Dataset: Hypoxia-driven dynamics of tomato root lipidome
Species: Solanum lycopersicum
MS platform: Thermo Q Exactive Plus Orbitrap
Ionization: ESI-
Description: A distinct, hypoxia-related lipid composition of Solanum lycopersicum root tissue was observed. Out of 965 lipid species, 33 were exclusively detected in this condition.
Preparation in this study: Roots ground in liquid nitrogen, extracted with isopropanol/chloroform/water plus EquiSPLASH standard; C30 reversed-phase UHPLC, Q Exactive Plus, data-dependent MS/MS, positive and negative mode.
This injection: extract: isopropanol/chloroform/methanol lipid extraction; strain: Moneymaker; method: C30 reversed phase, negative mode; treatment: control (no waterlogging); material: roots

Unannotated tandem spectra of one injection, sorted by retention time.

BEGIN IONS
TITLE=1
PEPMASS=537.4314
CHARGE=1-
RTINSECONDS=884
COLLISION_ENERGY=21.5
68.9726 3
537.4314 100
END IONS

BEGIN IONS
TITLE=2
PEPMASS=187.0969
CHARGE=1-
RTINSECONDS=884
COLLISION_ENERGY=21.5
99.9241 3
125.0959 56
142.8974 5
143.1064 3
143.8979 6
158.8923 6
159.8927 8
176.9189 2
187.0969 100
END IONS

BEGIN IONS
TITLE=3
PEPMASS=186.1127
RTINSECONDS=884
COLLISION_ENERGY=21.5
54.9312 3
86.9776 4
125.0960 54
142.0943 5
142.8968 5
158.8930 6
186.1127 100
END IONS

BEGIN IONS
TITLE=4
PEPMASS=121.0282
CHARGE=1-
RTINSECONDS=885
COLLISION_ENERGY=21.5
56.8941 4
74.0752 3
94.0280 4
121.0282 100
END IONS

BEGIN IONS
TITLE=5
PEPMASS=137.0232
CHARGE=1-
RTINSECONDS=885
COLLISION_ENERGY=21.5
70.0576 8
93.0331 100
137.0234 94
END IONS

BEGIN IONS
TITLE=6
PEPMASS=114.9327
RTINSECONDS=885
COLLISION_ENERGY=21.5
68.9942 27
97.9299 9
99.9243 62
114.9328 100
END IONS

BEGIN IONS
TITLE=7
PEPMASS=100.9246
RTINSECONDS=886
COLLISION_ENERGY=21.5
57.0331 4
100.9246 100
END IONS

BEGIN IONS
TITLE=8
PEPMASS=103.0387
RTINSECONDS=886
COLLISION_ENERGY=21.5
57.0331 100
59.0488 18
103.0386 21
END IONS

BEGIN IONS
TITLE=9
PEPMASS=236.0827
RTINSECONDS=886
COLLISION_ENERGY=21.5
91.9296 31
103.9190 23
174.0089 26
176.0249 71
178.0402 100
236.0845 17
END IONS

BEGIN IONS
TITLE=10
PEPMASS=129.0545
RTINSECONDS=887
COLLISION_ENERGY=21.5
52.0415 19
84.9836 100
85.0281 56
99.9239 29
101.0230 39
107.0736 26
129.0549 32
END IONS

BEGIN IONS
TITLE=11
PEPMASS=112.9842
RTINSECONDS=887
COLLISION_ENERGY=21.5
68.9942 100
112.9842 9
END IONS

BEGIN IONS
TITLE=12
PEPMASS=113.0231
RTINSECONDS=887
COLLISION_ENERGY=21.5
68.9942 100
END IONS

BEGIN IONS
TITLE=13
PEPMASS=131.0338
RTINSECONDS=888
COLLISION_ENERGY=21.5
73.9551 9
85.0644 22
87.0436 77
99.9247 19
113.9249 100
131.0341 19
END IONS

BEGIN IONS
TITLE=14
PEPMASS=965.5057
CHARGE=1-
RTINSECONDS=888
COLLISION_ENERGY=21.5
90.9320 13
91.9299 11
146.9225 27
147.9198 19
149.9358 100
192.9279 27
193.9259 77
219.2700 7
929.0363 4
END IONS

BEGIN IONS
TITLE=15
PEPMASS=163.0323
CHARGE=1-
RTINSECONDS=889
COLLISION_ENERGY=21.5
118.9912 22
119.0490 22
151.8510 5
163.0321 100
END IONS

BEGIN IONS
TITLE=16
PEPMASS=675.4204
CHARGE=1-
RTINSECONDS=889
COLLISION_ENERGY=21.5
163.0326 100
675.4207 27
END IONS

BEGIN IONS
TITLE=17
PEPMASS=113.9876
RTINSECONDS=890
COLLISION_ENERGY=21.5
59.0485 4
68.9943 100
69.9976 85
97.9300 19
113.9874 24
END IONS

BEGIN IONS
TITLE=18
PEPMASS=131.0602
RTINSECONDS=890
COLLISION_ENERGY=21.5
59.0124 2
87.0436 16
99.9242 5
113.0212 3
113.9249 26
131.0604 100
END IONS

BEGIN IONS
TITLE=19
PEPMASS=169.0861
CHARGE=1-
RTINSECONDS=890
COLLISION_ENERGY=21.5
82.9184 8
125.0594 14
125.0959 100
169.0857 51
END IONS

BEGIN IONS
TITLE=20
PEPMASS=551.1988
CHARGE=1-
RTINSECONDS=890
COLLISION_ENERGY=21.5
68.9942 10
112.9842 100
409.0439 6
END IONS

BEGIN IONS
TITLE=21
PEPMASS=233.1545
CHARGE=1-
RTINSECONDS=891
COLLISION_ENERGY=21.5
83.0487 2
85.0816 1
97.1277 1
110.9100 1
128.8824 1
188.9421 1
233.1542 100
END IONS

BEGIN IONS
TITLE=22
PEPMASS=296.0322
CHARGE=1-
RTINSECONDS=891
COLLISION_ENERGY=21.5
70.9598 20
92.8872 4
119.0384 5
208.0330 5
296.0323 100
END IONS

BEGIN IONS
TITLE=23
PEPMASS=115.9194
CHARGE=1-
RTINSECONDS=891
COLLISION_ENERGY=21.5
99.9244 13
115.9194 100
END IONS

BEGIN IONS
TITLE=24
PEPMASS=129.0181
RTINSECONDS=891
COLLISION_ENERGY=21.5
71.0108 100
84.9838 74
85.0280 30
99.9244 25
END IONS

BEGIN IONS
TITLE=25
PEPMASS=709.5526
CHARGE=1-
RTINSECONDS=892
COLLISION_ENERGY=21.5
241.2171 44
288.2926 100
438.2610 7
709.5518 63
END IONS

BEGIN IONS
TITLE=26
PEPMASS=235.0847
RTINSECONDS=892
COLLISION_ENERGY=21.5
83.1115 17
90.9322 68
102.9321 33
106.9272 34
128.9845 22
145.0155 100
146.9585 66
173.0101 34
178.0409 22
END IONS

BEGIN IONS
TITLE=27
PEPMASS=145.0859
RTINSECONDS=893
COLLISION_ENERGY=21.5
68.9592 26
83.0488 8
100.9322 39
101.0593 6
115.9194 100
116.9194 10
116.9273 5
END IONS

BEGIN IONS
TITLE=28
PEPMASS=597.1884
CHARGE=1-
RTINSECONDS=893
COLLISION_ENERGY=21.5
64.9190 5
65.0285 6
100.9321 16
112.9838 10
115.9194 35
158.9745 100
238.7666 6
258.9174 6
592.3634 7
END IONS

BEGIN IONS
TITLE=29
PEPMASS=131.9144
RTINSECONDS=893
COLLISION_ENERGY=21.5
99.9246 6
100.9322 5
115.9194 100
END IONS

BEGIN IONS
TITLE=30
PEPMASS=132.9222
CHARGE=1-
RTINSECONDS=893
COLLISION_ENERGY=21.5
100.9322 5
115.9194 100
116.9196 5
132.9222 20
END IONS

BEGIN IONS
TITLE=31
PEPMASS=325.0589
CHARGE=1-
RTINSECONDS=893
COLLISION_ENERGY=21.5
161.0169 1
162.0247 29
163.0325 15
325.0588 100
END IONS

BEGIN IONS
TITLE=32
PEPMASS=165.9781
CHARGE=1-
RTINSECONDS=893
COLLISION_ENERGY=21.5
57.9745 1
134.0053 1
165.9781 100
END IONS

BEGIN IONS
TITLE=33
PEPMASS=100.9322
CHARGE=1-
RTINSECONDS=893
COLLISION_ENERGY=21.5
94.0073 1
100.9322 100
END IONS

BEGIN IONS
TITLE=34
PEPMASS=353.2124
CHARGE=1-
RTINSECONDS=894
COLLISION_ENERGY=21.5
333.8947 4
353.2123 100
END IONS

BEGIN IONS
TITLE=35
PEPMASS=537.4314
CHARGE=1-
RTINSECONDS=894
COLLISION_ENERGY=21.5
59.7160 6
71.0481 3
537.4313 100
END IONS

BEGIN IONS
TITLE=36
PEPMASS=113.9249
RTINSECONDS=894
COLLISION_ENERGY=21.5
59.0486 4
68.9943 65
69.9976 58
97.9300 11
113.9249 100
END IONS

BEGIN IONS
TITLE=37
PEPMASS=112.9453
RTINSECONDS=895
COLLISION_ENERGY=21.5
68.9943 100
END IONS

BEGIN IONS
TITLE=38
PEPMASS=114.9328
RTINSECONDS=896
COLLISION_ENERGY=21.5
68.9942 21
71.0485 2
97.9298 9
99.9243 58
114.9327 100
END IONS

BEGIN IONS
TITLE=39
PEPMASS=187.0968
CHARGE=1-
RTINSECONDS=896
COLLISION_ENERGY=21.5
59.0123 3
99.9241 3
125.0959 45
126.0991 3
142.8970 10
143.8980 9
158.8917 14
158.9858 2
159.8931 15
187.0969 100
END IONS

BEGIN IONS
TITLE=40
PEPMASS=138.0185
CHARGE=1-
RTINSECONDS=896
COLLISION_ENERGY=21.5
70.5327 2
71.1773 8
71.1815 5
87.2678 2
108.0204 10
131.1143 3
138.0185 100
END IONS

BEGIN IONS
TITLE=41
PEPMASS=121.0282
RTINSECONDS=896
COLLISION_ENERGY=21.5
69.0444 4
87.9009 3
102.0575 3
121.0282 100
END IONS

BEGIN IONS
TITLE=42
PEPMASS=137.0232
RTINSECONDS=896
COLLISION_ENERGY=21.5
93.0331 100
108.0204 12
109.0279 9
120.0223 7
137.0234 86
END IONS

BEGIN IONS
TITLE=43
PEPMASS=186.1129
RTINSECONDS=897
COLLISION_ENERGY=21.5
60.8921 3
70.0286 33
125.0958 56
127.8877 3
140.9139 3
142.8970 9
158.8917 17
165.1577 4
165.8983 4
186.1128 100
END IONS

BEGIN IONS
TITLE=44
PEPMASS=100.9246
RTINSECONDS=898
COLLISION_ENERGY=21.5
99.9244 34
100.8978 1
100.9037 1
100.9246 29
100.9322 100
END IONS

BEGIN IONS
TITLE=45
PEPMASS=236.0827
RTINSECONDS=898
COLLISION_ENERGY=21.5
87.9238 9
91.9299 23
103.9189 27
145.9298 16
174.0088 25
176.0242 76
178.0401 100
190.9264 11
236.0831 24
END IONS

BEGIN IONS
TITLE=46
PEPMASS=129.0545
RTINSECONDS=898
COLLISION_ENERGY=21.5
84.9834 85
85.0278 97
85.8665 32
99.9243 100
END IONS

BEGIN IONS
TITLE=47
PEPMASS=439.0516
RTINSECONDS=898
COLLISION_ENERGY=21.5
112.0457 10
112.9844 77
112.9911 17
138.1647 9
194.0886 11
325.0592 100
373.9697 12
END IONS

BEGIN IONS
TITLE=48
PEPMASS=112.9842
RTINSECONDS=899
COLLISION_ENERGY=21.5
68.9943 100
112.9842 11
END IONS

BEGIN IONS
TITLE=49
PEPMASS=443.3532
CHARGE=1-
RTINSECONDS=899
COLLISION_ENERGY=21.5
51.0750 1
105.9335 1
193.0065 1
348.8220 1
434.0891 1
443.3532 100
END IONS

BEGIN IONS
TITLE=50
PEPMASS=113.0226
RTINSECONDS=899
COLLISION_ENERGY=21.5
68.9943 100
END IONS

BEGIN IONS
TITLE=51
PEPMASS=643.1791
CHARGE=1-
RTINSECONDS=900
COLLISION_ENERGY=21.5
55.9871 6
100.9323 24
115.9192 56
154.0011 5
158.9743 100
227.9126 6
242.9080 7
609.0209 6
END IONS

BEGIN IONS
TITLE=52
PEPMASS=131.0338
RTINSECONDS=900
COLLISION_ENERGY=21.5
62.9917 5
65.0449 5
79.9653 5
85.0644 13
87.0437 33
98.9378 13
99.9243 21
113.9249 100
131.0338 19
END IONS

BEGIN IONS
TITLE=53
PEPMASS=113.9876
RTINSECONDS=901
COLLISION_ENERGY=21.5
68.9943 100
69.9976 83
97.9298 25
113.9875 18
END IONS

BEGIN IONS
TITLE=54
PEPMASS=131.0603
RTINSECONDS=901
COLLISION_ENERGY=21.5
85.0643 5
87.0437 10
99.9242 12
113.9249 37
131.0603 100
END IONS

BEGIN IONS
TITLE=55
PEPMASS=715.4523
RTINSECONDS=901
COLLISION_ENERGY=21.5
163.0325 100
279.2326 13
280.2364 11
477.2215 8
END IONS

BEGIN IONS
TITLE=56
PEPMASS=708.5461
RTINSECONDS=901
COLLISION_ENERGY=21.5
241.2174 44
287.2863 100
288.2928 36
438.2631 12
708.5467 43
END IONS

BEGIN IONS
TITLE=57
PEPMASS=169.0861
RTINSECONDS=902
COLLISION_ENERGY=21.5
57.0233 7
71.0486 10
97.0641 13
106.0075 7
125.0597 13
125.0959 100
169.0864 50
END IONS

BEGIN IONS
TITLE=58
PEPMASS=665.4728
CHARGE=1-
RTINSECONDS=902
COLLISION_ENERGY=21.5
70.9690 3
73.9428 5
86.1084 3
163.0327 27
268.1978 3
637.4744 9
665.4722 100
END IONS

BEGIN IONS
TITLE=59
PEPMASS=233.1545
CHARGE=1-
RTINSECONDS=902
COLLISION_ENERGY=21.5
64.0960 1
83.0486 1
92.9121 1
93.0463 1
161.9761 1
188.9412 1
200.1935 1
233.1541 100
END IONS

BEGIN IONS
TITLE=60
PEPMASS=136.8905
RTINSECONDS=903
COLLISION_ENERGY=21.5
50.5975 3
77.1329 4
93.0331 56
97.2663 12
136.8906 100
END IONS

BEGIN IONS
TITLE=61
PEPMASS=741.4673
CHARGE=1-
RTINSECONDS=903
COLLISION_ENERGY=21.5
163.0325 100
477.2215 9
END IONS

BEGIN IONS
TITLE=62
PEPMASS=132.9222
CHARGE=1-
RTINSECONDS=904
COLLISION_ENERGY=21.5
100.9322 8
115.9194 100
116.9195 5
132.9222 20
END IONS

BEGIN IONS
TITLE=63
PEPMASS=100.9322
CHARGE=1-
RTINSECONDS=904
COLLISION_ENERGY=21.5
83.9293 1
100.9322 100
END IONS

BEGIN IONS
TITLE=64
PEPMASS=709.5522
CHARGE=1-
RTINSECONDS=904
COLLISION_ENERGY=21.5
241.2171 33
288.2927 100
438.2626 8
709.5522 45
END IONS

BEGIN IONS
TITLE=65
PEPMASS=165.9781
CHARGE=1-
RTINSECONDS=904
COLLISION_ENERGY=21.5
57.9745 1
134.0059 1
165.9781 100
END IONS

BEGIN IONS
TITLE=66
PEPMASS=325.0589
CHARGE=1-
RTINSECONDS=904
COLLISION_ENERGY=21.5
162.0247 27
163.0325 15
325.0588 100
END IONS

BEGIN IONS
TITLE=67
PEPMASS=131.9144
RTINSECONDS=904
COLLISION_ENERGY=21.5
99.9244 6
100.9321 7
115.9194 100
END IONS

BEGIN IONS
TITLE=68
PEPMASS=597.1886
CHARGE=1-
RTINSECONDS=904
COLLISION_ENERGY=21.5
54.0381 5
100.9322 17
112.9842 8
115.9192 38
158.9744 100
163.0322 7
432.6761 6
442.8729 7
488.2187 6
END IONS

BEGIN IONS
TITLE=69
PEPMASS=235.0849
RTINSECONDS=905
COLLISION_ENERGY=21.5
90.9319 59
102.9320 32
103.9190 23
119.0348 17
145.0156 100
146.9585 58
171.7876 20
173.0114 26
235.0857 23
END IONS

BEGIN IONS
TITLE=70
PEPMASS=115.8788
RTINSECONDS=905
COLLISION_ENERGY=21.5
70.3967 12
99.9244 100
115.8779 5
END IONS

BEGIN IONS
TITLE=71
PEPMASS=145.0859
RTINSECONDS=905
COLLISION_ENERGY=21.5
83.0487 4
99.9242 6
100.9322 61
101.9323 7
115.9194 100
116.9195 9
116.9274 4
END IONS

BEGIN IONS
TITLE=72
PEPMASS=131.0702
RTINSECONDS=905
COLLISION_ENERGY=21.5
71.0107 9
71.0148 14
85.0642 9
87.0437 22
99.9243 32
113.0236 5
113.9249 100
END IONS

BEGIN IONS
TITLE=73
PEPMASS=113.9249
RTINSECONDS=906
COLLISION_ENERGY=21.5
68.9943 46
69.9976 37
97.9299 11
113.9249 100
END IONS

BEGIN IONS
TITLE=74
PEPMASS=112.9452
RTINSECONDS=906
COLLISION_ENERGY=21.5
68.9943 100
END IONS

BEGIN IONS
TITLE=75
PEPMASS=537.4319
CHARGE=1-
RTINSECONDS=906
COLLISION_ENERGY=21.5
69.9809 6
69.9851 14
230.2859 3
234.8397 2
537.4318 100
END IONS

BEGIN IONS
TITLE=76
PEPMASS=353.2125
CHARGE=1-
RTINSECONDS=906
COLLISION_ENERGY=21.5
69.1935 3
70.5949 10
70.5993 9
76.1778 2
94.3475 3
179.7668 3
181.3560 3
206.5721 3
292.2258 3
353.2126 100
END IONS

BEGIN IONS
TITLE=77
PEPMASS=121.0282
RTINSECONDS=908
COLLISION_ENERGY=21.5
94.0284 4
121.0282 100
END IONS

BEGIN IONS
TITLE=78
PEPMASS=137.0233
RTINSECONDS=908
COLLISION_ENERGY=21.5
53.0045 7
93.0331 89
103.0283 9
108.0206 9
137.0234 100
END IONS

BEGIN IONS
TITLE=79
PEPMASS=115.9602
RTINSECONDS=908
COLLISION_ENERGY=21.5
99.9244 100
115.9591 5
END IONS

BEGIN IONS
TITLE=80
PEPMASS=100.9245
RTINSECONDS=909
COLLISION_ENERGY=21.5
83.9293 2
100.9246 100
END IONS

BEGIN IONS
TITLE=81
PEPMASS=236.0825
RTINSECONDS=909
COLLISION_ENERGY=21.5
87.9239 12
91.9299 22
103.9188 16
107.9252 12
145.9299 18
174.0090 23
176.0245 65
178.0397 100
203.9411 12
236.0846 14
END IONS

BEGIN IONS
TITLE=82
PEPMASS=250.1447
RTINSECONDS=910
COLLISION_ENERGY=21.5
103.9188 5
107.0470 4
134.9859 6
152.9804 2
250.1448 100
END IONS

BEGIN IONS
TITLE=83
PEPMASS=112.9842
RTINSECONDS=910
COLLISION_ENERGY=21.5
68.9943 100
112.9842 9
END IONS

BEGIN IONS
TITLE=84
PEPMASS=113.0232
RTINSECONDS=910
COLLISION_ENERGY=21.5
68.9943 100
END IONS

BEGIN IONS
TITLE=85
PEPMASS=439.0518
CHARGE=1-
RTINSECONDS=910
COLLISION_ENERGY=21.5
53.0348 5
112.9842 87
325.0587 100
END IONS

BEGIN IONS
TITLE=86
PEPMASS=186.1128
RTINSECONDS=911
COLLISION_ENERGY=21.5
58.9805 3
68.9686 30
68.9729 48
125.0959 55
142.8969 13
158.8919 26
186.1127 100
END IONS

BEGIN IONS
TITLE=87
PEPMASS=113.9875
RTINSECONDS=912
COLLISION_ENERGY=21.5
68.9942 100
69.9976 91
97.9300 32
113.9876 18
END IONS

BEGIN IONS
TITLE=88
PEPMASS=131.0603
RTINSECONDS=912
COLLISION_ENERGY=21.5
68.9172 57
68.9212 8
85.0645 6
87.0436 13
98.9375 3
99.9243 14
102.0486 2
113.9249 53
131.0603 100
END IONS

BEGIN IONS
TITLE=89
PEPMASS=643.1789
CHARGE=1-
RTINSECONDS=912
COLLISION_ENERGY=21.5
100.9322 16
115.9193 45
158.9745 100
END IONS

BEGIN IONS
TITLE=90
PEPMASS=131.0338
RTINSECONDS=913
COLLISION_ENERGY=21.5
51.9730 4
84.9772 4
85.0644 8
87.0435 24
98.9378 7
99.9244 27
113.9249 100
131.0338 9
END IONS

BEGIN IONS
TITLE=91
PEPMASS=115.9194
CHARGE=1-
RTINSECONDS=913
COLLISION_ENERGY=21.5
99.9243 12
115.9194 100
END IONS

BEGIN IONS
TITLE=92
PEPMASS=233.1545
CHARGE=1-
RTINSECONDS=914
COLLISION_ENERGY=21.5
83.0485 1
159.0656 1
188.9417 1
233.1542 100
END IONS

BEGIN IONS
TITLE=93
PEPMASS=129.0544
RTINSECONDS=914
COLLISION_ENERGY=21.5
85.0280 77
99.9241 100
129.0548 34
END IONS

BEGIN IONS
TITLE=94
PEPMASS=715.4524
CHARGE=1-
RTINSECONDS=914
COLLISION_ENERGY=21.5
163.0325 100
255.2319 5
279.2331 18
280.2352 12
477.2198 5
END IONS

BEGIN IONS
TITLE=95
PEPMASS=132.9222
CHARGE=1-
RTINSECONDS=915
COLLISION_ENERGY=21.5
100.9322 9
115.9194 100
116.9198 4
132.9222 21
END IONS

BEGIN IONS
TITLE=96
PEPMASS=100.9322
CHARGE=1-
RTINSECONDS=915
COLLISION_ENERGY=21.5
70.8969 2
100.9322 100
END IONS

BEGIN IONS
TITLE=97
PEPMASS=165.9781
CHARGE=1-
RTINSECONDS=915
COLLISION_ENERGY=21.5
57.9744 1
134.0055 1
165.9781 100
END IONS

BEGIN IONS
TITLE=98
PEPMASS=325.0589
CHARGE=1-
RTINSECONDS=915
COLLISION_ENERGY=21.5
161.0171 1
162.0247 28
163.0325 15
325.0588 100
END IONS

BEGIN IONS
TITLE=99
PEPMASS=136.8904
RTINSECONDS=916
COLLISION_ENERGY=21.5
56.0047 2
71.0088 11
93.0331 29
118.1394 2
136.8905 100
END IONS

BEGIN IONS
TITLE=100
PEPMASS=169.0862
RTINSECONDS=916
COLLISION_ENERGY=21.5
68.9585 100
97.0645 5
125.0590 5
125.0959 48
169.0859 22
END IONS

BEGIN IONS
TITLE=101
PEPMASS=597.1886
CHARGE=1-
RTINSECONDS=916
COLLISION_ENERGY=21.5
68.9567 100
100.9322 6
112.9841 6
115.9194 20
158.9746 54
256.1845 4
END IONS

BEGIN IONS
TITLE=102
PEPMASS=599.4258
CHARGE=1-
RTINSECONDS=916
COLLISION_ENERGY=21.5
68.0080 2
141.1682 2
147.0558 3
158.9743 2
163.0328 20
246.0506 2
273.1052 3
571.4296 8
578.9354 2
599.4249 100
END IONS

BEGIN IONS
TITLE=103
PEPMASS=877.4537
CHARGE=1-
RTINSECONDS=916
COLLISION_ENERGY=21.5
70.9601 29
70.9644 10
163.0322 29
467.2366 14
523.2097 16
525.2248 34
541.2219 10
569.2171 100
579.2034 40
785.4434 64
END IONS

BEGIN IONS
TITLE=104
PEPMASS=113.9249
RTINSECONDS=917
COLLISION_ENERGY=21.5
68.9943 53
69.9976 50
97.9299 12
113.9249 100
END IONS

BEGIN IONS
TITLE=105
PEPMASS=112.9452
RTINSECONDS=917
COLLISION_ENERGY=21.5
68.9942 100
END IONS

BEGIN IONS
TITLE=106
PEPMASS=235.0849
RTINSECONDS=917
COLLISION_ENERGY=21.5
71.0130 90
89.9245 19
90.9321 62
103.9192 20
106.9269 34
128.9845 28
145.0158 100
146.9589 57
178.0400 20
235.0839 24
END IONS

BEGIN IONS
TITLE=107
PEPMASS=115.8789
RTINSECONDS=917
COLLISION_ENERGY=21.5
69.9811 15
69.9855 9
99.9243 100
115.8783 6
END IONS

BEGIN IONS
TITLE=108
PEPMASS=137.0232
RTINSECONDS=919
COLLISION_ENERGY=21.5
93.0332 96
108.0201 12
137.0234 100
END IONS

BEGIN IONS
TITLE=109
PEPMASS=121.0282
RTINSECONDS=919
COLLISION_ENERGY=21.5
113.8947 3
121.0282 100
END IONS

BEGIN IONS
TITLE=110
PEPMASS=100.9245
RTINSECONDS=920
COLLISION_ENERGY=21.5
83.9294 2
100.9246 100
END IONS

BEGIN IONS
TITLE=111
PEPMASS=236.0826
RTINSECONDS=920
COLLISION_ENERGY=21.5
87.9240 12
91.9300 30
103.9188 17
107.9250 11
135.9926 9
174.0089 24
176.0245 79
178.0401 100
190.9280 14
236.0840 23
END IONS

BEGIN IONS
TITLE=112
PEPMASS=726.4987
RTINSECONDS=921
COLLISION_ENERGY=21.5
68.9909 68
68.9952 62
100.9321 19
115.9196 36
158.9744 100
275.9120 6
469.0168 7
633.3307 6
676.1656 6
688.2348 6
END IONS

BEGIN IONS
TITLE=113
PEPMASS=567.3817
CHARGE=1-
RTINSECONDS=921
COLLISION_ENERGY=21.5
52.9977 1
53.0233 1
63.0440 7
120.9567 1
126.9843 1
164.0708 2
225.0682 3
521.3389 12
567.3821 100
END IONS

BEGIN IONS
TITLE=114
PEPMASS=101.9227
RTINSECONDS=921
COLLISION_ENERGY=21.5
57.0329 4
99.9243 100
101.9226 69
END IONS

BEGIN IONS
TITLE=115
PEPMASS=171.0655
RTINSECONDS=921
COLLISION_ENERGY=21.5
83.0485 12
109.0644 21
127.0752 100
133.9827 11
171.0653 59
END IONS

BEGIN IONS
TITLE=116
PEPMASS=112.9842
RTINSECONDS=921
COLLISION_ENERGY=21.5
68.9943 100
112.9842 10
END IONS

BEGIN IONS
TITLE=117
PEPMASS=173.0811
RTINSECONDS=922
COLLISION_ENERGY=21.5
59.0122 12
99.9245 18
100.9323 5
111.0802 50
115.9196 12
116.9274 15
127.1119 5
138.1086 4
145.0349 5
173.0811 100
END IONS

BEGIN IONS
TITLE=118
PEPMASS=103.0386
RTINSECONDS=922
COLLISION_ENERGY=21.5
57.0331 100
59.0487 26
85.0943 9
100.9246 24
103.0386 17
END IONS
